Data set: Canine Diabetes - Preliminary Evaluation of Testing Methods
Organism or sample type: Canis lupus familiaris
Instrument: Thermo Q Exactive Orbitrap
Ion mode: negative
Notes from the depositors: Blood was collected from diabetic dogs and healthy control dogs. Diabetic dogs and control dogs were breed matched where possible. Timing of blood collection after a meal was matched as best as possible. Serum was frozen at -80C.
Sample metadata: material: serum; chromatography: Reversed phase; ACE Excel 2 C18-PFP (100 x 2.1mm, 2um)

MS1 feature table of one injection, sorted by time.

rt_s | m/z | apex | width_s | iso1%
779 | 171.947 | 4.0e4 | 39 | -
779 | 736.262 | 3.4e4 | 3 | -
779 | 724.306 | 3.1e4 | 3 | -
779 | 646.289 | 3.1e4 | 3 | -
780 | 119.908 | 3.5e5 | 41 | -
780 | 612.330 | 1.0e5 | 4 | -
780 | 293.212 | 6.6e4 | 3 | -
782 | 544.266 | 2.5e5 | 3 | 26
782 | 524.278 | 1.6e5 | 3 | -
782 | 576.204 | 1.3e5 | 3 | -
782 | 194.906 | 7.8e4 | 33 | -
782 | 159.939 | 6.0e4 | 28 | -
782 | 132.900 | 4.8e4 | 27 | -
782 | 534.237 | 3.0e4 | 3 | -
783 | 526.315 | 3.4e5 | 3 | 27
783 | 160.935 | 2.6e5 | 28 | -
783 | 568.265 | 1.4e5 | 4 | 26
783 | 153.869 | 8.5e4 | 40 | -
783 | 146.966 | 7.3e4 | 5 | -
783 | 600.204 | 7.0e4 | 3 | -
783 | 162.931 | 4.9e4 | 23 | -
783 | 161.935 | 3.9e4 | 22 | -
783 | 212.911 | 3.5e4 | 8 | -
784 | 184.916 | 2.1e5 | 31 | -
784 | 333.207 | 1.7e5 | 3 | -
784 | 894.548 | 6.8e4 | 40 | -
784 | 174.887 | 5.9e4 | 32 | -
784 | 255.160 | 2.8e5 | 3 | 13
784 | 211.170 | 1.8e5 | 3 | -
784 | 121.905 | 1.1e5 | 40 | -
784 | 216.853 | 9.2e4 | 17 | 24
784 | 164.897 | 5.6e4 | 39 | -
784 | 816.526 | 4.4e4 | 33 | -
785 | 313.238 | 6.5e4 | 3 | -
786 | 656.318 | 3.8e5 | 5 | 38
786 | 612.330 | 2.4e5 | 3 | 32
786 | 85.946 | 5.1e4 | 8 | -
786 | 736.260 | 3.7e4 | 4 | -
786 | 724.306 | 3.5e4 | 5 | -
787 | 578.302 | 3.0e5 | 5 | 28
787 | 504.304 | 2.3e5 | 4 | 31
787 | 660.261 | 2.2e5 | 5 | 45
787 | 528.304 | 1.4e5 | 5 | 35
787 | 174.926 | 1.1e5 | 19 | -
787 | 196.025 | 1.0e5 | 8 | -
787 | 118.924 | 1.0e5 | 31 | -
787 | 101.941 | 7.2e4 | 34 | -
787 | 127.942 | 3.9e4 | 15 | -
787 | 147.947 | 3.7e4 | 18 | -
787 | 125.900 | 3.2e4 | 8 | -
787 | 116.963 | 3.2e4 | 8 | -
788 | 526.293 | 1.7e5 | 3 | 36
788 | 361.163 | 8.5e4 | 3 | 22
788 | 712.262 | 7.0e4 | 6 | 43
788 | 422.104 | 6.0e4 | 3 | -
788 | 157.012 | 4.5e4 | 10 | -
788 | 393.101 | 4.3e4 | 3 | -
788 | 694.288 | 4.2e4 | 4 | -
788 | 616.302 | 3.4e4 | 3 | -
789 | 279.196 | 1.3e5 | 3 | -
789 | 700.306 | 7.6e4 | 7 | 30
789 | 704.248 | 5.7e4 | 5 | 48
789 | 622.289 | 5.1e4 | 7 | -
789 | 145.932 | 3.6e4 | 51 | -
789 | 475.307 | 8.0e4 | 3 | -
789 | 122.036 | 7.2e4 | 9 | -
789 | 133.052 | 4.5e4 | 8 | -
789 | 429.300 | 3.4e4 | 3 | -
790 | 224.093 | 2.7e5 | 3 | -
790 | 362.875 | 7.0e4 | 89 | -
791 | 295.228 | 2.5e5 | 3 | -
791 | 266.103 | 9.1e4 | 3 | -
791 | 246.886 | 4.3e4 | 24 | 26
791 | 82.954 | 3.9e4 | 53 | -
793 | 614.346 | 3.5e5 | 4 | 35
793 | 96.969 | 1.2e5 | 11 | -
793 | 164.927 | 5.5e4 | 23 | -
794 | 277.181 | 1.9e5 | 3 | -
794 | 248.960 | 1.1e5 | 25 | -
794 | 119.947 | 7.3e4 | 13 | -
795 | 452.278 | 2.7e5 | 4 | 22
795 | 112.999 | 1.4e5 | 54 | -
795 | 92.928 | 4.1e4 | 24 | -
795 | 526.293 | 2.7e5 | 3 | 33
795 | 552.330 | 1.1e5 | 4 | 33
795 | 90.933 | 9.2e4 | 24 | -
795 | 313.238 | 9.0e4 | 4 | -
795 | 242.943 | 7.6e4 | 23 | -
795 | 328.904 | 4.8e4 | 23 | -
795 | 347.200 | 3.2e4 | 3 | -
796 | 271.228 | 2.4e5 | 3 | 17
796 | 159.939 | 7.5e4 | 24 | -
796 | 146.966 | 6.6e4 | 12 | -
796 | 239.068 | 4.1e4 | 5 | -
796 | 197.963 | 3.6e4 | 22 | -
796 | 164.957 | 3.1e4 | 24 | -
797 | 102.957 | 2.9e5 | 24 | -
797 | 104.954 | 1.1e5 | 23 | -
797 | 262.911 | 5.0e4 | 24 | -
797 | 895.552 | 4.6e4 | 23 | 53
798 | 153.868 | 7.9e4 | 23 | -
798 | 174.887 | 7.7e4 | 23 | -
798 | 155.866 | 5.2e4 | 23 | -
798 | 870.547 | 3.5e4 | 23 | 46
798 | 184.897 | 3.4e4 | 25 | -
799 | 297.153 | 3.1e5 | 24 | 19
799 | 260.916 | 1.1e5 | 25 | -
799 | 117.920 | 3.8e4 | 7 | -
799 | 507.273 | 3.4e4 | 7 | -
800 | 590.346 | 1.9e5 | 4 | 34
800 | 682.333 | 8.6e4 | 3 | 34
800 | 300.067 | 7.1e4 | 4 | -
800 | 686.275 | 5.8e4 | 3 | -
800 | 604.317 | 5.2e4 | 3 | -
802 | 608.318 | 3.3e5 | 4 | 32
802 | 612.261 | 2.6e5 | 5 | 38
802 | 530.302 | 2.2e5 | 4 | 28
802 | 502.294 | 8.7e4 | 3 | -
802 | 321.174 | 5.7e4 | 9 | -
802 | 680.249 | 4.3e4 | 4 | 48
802 | 676.306 | 4.1e4 | 4 | -
802 | 528.310 | 3.5e4 | 4 | -
802 | 598.290 | 3.2e4 | 3 | -
803 | 92.007 | 1.7e5 | 31 | -
803 | 161.935 | 5.1e4 | 24 | -
804 | 311.223 | 3.9e5 | 3 | 21
805 | 299.223 | 5.4e4 | 4 | -
805 | 855.591 | 3.2e4 | 24 | 48
805 | 176.884 | 3.0e4 | 11 | -
806 | 899.494 | 4.6e4 | 21 | -
806 | 174.863 | 4.2e4 | 24 | -
806 | 137.898 | 3.5e4 | 24 | -
807 | 520.265 | 1.2e5 | 3 | -
807 | 552.203 | 9.5e4 | 3 | 37
807 | 478.294 | 1.9e5 | 3 | 35
807 | 87.008 | 1.1e5 | 90 | -
807 | 658.334 | 6.5e4 | 4 | 32
807 | 662.277 | 5.0e4 | 3 | 49
807 | 185.916 | 3.9e4 | 23 | -
807 | 580.317 | 3.9e4 | 4 | -
808 | 184.916 | 3.2e5 | 24 | -
808 | 218.853 | 1.3e5 | 23 | 13
808 | 894.548 | 1.0e5 | 23 | -
808 | 212.911 | 4.3e4 | 22 | -
808 | 805.576 | 3.8e4 | 23 | -
808 | 199.851 | 3.8e4 | 22 | -
808 | 299.919 | 3.5e4 | 23 | -
808 | 252.903 | 3.5e4 | 21 | -
808 | 851.563 | 3.2e4 | 24 | -
809 | 92.025 | 1.7e5 | 27 | -
809 | 309.174 | 1.2e5 | 9 | 16
809 | 526.294 | 8.2e4 | 3 | 35
809 | 116.897 | 5.5e4 | 7 | -
809 | 169.834 | 3.4e4 | 22 | -
809 | 271.228 | 3.2e4 | 4 | -
810 | 160.935 | 3.1e5 | 24 | -
810 | 256.846 | 7.2e4 | 22 | -
810 | 898.492 | 6.9e4 | 23 | -
810 | 801.548 | 3.2e4 | 22 | -
811 | 100.961 | 2.0e5 | 126 | -
811 | 295.228 | 1.1e5 | 3 | -
811 | 680.248 | 8.7e4 | 7 | 49
812 | 269.131 | 1.3e5 | 50 | -
812 | 688.261 | 1.1e5 | 7 | 40
812 | 345.132 | 9.1e4 | 3 | -
812 | 297.243 | 5.5e4 | 4 | -
812 | 598.291 | 4.9e4 | 8 | 48
813 | 480.304 | 3.1e5 | 5 | 31
813 | 163.062 | 9.4e4 | 6 | -
813 | 147.927 | 9.2e4 | 90 | -
813 | 130.936 | 7.9e4 | 7 | 9
813 | 107.044 | 6.8e4 | 7 | -
813 | 610.269 | 6.0e4 | 5 | -
813 | 148.052 | 5.6e4 | 7 | -
813 | 171.932 | 4.9e4 | 9 | -
813 | 157.052 | 4.7e4 | 8 | -
813 | 205.937 | 4.6e4 | 6 | -
813 | 640.252 | 4.6e4 | 6 | 42
813 | 203.939 | 4.3e4 | 7 | -
813 | 85.946 | 4.0e4 | 9 | -
813 | 686.263 | 3.7e4 | 6 | -
813 | 159.067 | 3.5e4 | 3 | -
813 | 147.068 | 3.4e4 | 7 | -
813 | 171.067 | 3.4e4 | 5 | -
813 | 103.937 | 3.3e4 | 25 | -
813 | 123.056 | 3.2e4 | 12 | -
814 | 676.307 | 7.6e4 | 7 | 25
814 | 557.323 | 4.8e4 | 6 | -
814 | 670.287 | 3.1e4 | 5 | -
815 | 614.346 | 1.3e5 | 4 | 39
815 | 638.277 | 6.6e4 | 4 | -
815 | 634.332 | 5.7e4 | 4 | -
816 | 528.310 | 1.8e5 | 3 | -
816 | 132.057 | 5.0e4 | 12 | -
817 | 269.176 | 8.9e4 | 3 | -
817 | 116.894 | 6.8e4 | 6 | -
817 | 225.186 | 4.7e4 | 3 | -
817 | 271.228 | 3.3e4 | 3 | -
818 | 353.200 | 7.5e4 | 7 | 20
818 | 546.281 | 7.3e4 | 4 | -
